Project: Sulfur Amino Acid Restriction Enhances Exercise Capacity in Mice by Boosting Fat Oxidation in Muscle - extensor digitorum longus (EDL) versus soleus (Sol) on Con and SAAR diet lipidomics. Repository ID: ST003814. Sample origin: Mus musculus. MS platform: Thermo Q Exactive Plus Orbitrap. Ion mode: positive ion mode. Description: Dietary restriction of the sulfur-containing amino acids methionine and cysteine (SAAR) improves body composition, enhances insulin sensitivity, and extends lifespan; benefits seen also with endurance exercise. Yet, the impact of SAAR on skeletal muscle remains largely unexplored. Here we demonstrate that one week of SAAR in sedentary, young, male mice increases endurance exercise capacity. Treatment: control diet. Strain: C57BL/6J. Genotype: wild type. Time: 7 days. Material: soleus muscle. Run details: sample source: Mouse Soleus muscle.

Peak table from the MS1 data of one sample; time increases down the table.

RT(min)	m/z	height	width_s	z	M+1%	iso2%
15.02	738.543	1.9e5	10	-	-	-
15.02	371.326	1.4e5	44	-	-	-
15.02	595.588	1.3e5	15	-	-	-
15.02	745.683	1.2e5	39	-	-	-
15.02	795.707	1.1e5	34	-	-	-
15.02	706.561	8.8e4	31	-	-	-
15.02	540.462	8.3e4	7	-	-	-
15.05	796.620	5.7e5	10	1	51	-
15.05	610.624	5.2e5	11	1	45	-
15.05	630.512	3.5e5	41	1	44	-
15.05	772.630	3.0e5	8	-	-	-
15.05	811.701	2.5e5	41	1	51	-
15.05	550.217	1.8e5	17	-	-	-
15.05	840.550	1.6e5	10	-	-	-
15.05	724.681	1.3e5	11	-	-	-
15.05	678.478	1.3e5	53	-	-	-
15.05	547.399	1.2e5	10	-	-	-
15.05	823.603	1.1e5	14	-	-	-
15.05	787.704	1.0e5	36	-	-	-
15.05	312.362	9.4e4	53	-	-	-
15.05	960.749	8.4e4	6	-	-	-
15.05	782.713	8.4e4	15	-	-	-
15.05	500.337	7.9e4	25	-	-	-
15.05	484.384	7.7e4	17	-	-	-
15.05	521.456	7.5e4	11	-	-	-
15.07	559.517	5.9e5	11	1	41	-
15.07	836.516	4.6e5	14	1	69	-
15.07	582.592	3.1e5	11	1	41	-
15.07	316.320	1.3e5	56	-	-	-
15.07	812.518	1.2e5	11	-	-	-
15.07	640.586	1.1e5	27	-	-	-
15.07	732.552	1.1e5	6	-	-	-
15.07	709.611	1.1e5	42	-	-	-
15.07	626.618	1.0e5	6	-	-	-
15.07	371.315	1.0e5	51	-	-	-
15.07	428.336	9.9e4	48	-	-	-
15.07	344.315	7.8e4	24	-	-	-
15.07	585.240	7.3e4	17	-	-	-
15.09	638.655	6.2e5	13	1	44	-
15.09	723.707	1.0e5	42	-	-	-
